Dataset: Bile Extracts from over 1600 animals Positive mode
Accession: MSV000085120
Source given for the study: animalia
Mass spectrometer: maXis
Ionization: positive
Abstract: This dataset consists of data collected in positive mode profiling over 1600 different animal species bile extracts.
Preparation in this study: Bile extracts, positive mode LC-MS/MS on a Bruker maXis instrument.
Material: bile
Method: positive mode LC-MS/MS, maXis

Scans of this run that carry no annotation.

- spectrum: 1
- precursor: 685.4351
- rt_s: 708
Product m/z  int %
135.000  12
226.943  10
280.993  5
306.231  5
331.170  5
343.017  6
349.051  6
682.693  7
683.446  7
683.632  5
685.431  100
//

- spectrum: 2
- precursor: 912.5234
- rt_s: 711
Product m/z  int %
200.952  8
226.950  21
430.914  10
504.931  5
639.041  6
841.543  8
842.535  6
843.307  6
843.536  100
844.472  17
844.533  38
845.547  31
909.473  5
909.529  5
909.650  11
909.733  44
910.752  37
912.519  10
//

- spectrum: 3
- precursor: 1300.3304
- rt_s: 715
Product m/z  int %
158.961  9
226.954  15
240.083  7
299.058  10
300.057  9
354.970  9
355.070  27
356.074  12
359.038  8
359.999  7
371.096  39
372.106  11
373.098  14
429.075  12
430.915  8
447.088  7
504.123  8
1300.328  100
//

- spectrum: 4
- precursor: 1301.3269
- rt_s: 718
Product m/z  int %
226.954  20
283.059  7
312.049  5
355.005  5
355.078  10
356.072  10
357.072  14
358.067  8
371.107  11
373.076  8
374.087  9
404.860  6
429.065  6
430.913  9
1299.128  12
1299.201  12
1299.320  79
1301.322  100
//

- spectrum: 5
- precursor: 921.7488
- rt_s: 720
Product m/z  int %
95.088  8
158.936  8
158.966  26
160.965  6
226.954  100
227.954  10
242.949  7
294.930  6
317.202  6
319.229  8
362.928  7
379.919  7
447.908  14
611.427  10
639.490  6
857.504  12
858.556  6
921.758  36
//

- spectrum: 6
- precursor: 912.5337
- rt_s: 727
Product m/z  int %
158.966  14
200.953  14
226.950  31
319.205  8
336.932  8
404.897  6
841.490  6
842.544  6
843.409  11
843.535  100
844.380  6
844.459  16
844.538  52
845.468  9
845.528  16
909.703  18
909.760  26
910.750  21
//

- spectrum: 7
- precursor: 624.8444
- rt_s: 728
Product m/z  int %
123.994  4
158.961  9
200.948  15
216.928  16
226.947  16
331.959  4
393.968  6
413.987  7
475.993  5
477.993  10
540.002  23
558.010  4
621.914  7
622.026  100
622.606  4
623.025  15
//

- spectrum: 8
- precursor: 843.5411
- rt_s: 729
Product m/z  int %
142.926  2
158.964  2
184.078  3
200.954  5
216.928  2
226.950  11
243.947  1
336.924  3
347.021  1
362.928  3
368.882  2
422.891  1
438.912  1
447.910  1
453.965  1
767.583  1
841.523  13
843.538  100
//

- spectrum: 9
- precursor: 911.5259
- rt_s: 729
Product m/z  int %
158.963  8
200.956  13
216.921  10
226.954  27
250.161  5
319.218  19
336.924  5
430.916  5
841.512  16
842.534  9
843.543  100
844.404  5
844.539  70
845.457  5
845.544  24
909.667  11
909.747  36
911.513  6
//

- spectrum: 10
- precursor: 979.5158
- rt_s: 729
Product m/z  int %
200.959  7
226.953  21
294.931  7
336.934  7
352.883  6
430.915  10
472.891  5
815.509  9
840.500  6
841.521  12
842.533  11
843.392  7
843.539  100
844.380  7
844.434  8
844.532  44
845.529  14
846.553  7
//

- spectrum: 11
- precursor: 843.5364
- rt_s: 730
Product m/z  int %
142.941  2
184.069  2
200.954  2
226.950  3
243.943  1
840.528  1
841.344  1
841.418  2
841.526  16
841.711  1
843.540  100
//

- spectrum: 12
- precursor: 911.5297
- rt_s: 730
Product m/z  int %
200.953  5
226.948  8
841.526  14
842.532  8
843.312  5
843.540  100
844.543  52
845.542  23
846.523  5
909.749  22
//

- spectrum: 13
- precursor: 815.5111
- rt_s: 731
Product m/z  int %
142.941  2
158.972  1
184.077  8
185.083  2
200.950  12
215.179  1
226.950  6
270.971  3
336.931  3
404.925  1
472.891  1
560.266  1
695.547  2
739.483  1
739.586  3
741.590  1
813.494  3
815.509  100
//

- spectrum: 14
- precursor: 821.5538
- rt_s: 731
Product m/z  int %
200.950  4
226.957  9
253.187  4
542.240  8
723.589  19
724.593  11
739.578  10
740.581  8
741.443  4
741.600  100
742.425  4
742.471  6
742.606  43
743.579  10
817.505  7
818.520  8
//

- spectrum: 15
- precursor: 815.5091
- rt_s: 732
Product m/z  int %
142.940  3
158.967  11
184.074  27
200.953  16
218.926  2
226.953  11
268.942  3
284.907  3
336.906  5
336.933  7
378.907  3
404.914  3
430.915  2
472.895  4
739.579  5
813.468  5
813.509  5
815.510  100
//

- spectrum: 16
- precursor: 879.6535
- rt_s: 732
Product m/z  int %
158.964  12
184.078  6
200.954  41
216.919  6
226.952  20
336.920  25
362.933  8
404.915  10
472.903  11
694.560  9
696.592  100
697.592  41
698.585  8
699.601  7
815.503  20
820.596  15
821.590  7
879.656  35
//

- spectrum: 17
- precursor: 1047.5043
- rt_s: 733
Product m/z  int %
158.968  10
216.924  11
226.952  100
336.937  7
362.926  19
430.914  25
504.868  7
566.889  7
572.835  7
841.511  14
842.545  8
843.532  56
844.468  10
844.548  34
845.465  9
845.538  16
911.533  7
979.510  17
//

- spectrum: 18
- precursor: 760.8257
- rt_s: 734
Product m/z  int %
158.964  13
184.077  22
200.953  29
216.895  5
216.924  32
218.922  5
226.952  100
294.941  6
336.929  15
352.895  11
362.931  10
404.910  6
420.870  4
430.914  7
472.901  10
560.268  7
//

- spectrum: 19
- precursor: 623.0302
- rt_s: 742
Product m/z  int %
289.943  8
331.951  19
333.953  8
351.961  17
393.971  24
395.967  8
413.977  17
415.969  18
455.916  7
455.990  24
456.994  8
457.984  11
475.991  33
477.991  49
540.005  94
541.023  10
558.012  39
623.032  100
//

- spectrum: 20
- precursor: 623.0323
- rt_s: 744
Product m/z  int %
247.929  6
269.938  7
287.942  7
289.938  12
290.930  7
309.946  6
331.944  10
333.953  7
393.972  28
413.972  21
415.977  19
455.990  16
475.994  25
477.994  35
540.005  100
541.019  6
558.012  36
623.034  93
//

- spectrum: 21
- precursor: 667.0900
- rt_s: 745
Product m/z  int %
184.918  5
194.932  6
204.090  5
204.161  5
204.978  5
250.990  5
274.919  5
289.939  5
395.969  5
437.875  6
478.006  10
539.894  5
539.992  10
540.947  5
621.951  19
622.028  100
623.031  19
624.044  10
//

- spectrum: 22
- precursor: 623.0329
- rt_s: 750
Product m/z  int %
204.973  9
287.950  6
289.940  8
290.934  6
331.955  16
351.959  11
373.965  8
393.969  24
413.979  14
415.978  13
455.990  28
457.978  8
475.995  24
477.990  37
540.006  100
541.010  12
558.014  37
623.031  87
//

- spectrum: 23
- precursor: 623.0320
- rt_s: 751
Product m/z  int %
245.938  6
289.942  14
291.941  6
309.952  5
331.956  14
351.959  15
393.968  20
413.981  20
415.971  16
455.987  21
457.975  7
475.993  23
477.990  46
478.983  5
540.005  98
541.006  14
558.019  41
623.035  100
//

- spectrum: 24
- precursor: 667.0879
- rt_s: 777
Product m/z  int %
452.856  5
477.996  5
540.000  12
541.016  4
621.894  4
622.029  100
622.958  5
623.014  18
//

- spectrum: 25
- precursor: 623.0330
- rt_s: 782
Product m/z  int %
269.934  5
287.947  5
289.947  6
331.955  13
351.957  8
393.969  27
395.967  5
413.976  16
415.973  13
455.985  18
457.987  7
475.993  24
477.990  43
540.008  100
541.008  12
558.017  38
559.014  6
623.032  77
//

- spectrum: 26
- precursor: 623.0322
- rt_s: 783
Product m/z  int %
289.943  8
331.955  13
351.964  9
352.944  5
353.958  6
391.969  5
393.969  26
395.974  5
413.976  19
415.976  16
455.989  20
457.985  8
475.994  26
477.990  37
540.008  100
541.013  13
558.017  37
623.033  94
//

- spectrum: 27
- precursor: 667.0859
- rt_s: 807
Product m/z  int %
477.947  10
540.014  8
603.012  5
622.027  100
623.025  20
//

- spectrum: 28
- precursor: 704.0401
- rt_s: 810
Product m/z  int %
455.980  6
582.023  6
602.022  14
643.909  8
644.011  100
645.025  18
//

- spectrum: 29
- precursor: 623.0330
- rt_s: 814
Product m/z  int %
269.939  5
287.949  5
289.945  7
291.939  5
331.953  13
351.963  12
373.968  6
393.970  22
413.978  17
415.971  16
455.985  17
457.983  7
475.994  25
477.987  36
540.007  100
541.006  11
558.018  35
623.033  91
//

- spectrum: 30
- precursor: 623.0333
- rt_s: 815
Product m/z  int %
269.939  6
289.942  8
309.948  5
331.954  11
351.958  8
393.968  20
413.976  15
415.976  14
455.986  22
457.980  6
475.996  23
477.989  37
478.983  5
540.006  100
541.009  11
558.017  37
559.025  5
623.033  83
//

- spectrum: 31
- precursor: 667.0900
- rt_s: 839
Product m/z  int %
393.961  4
413.988  5
540.015  10
621.879  5
622.033  100
623.031  15
//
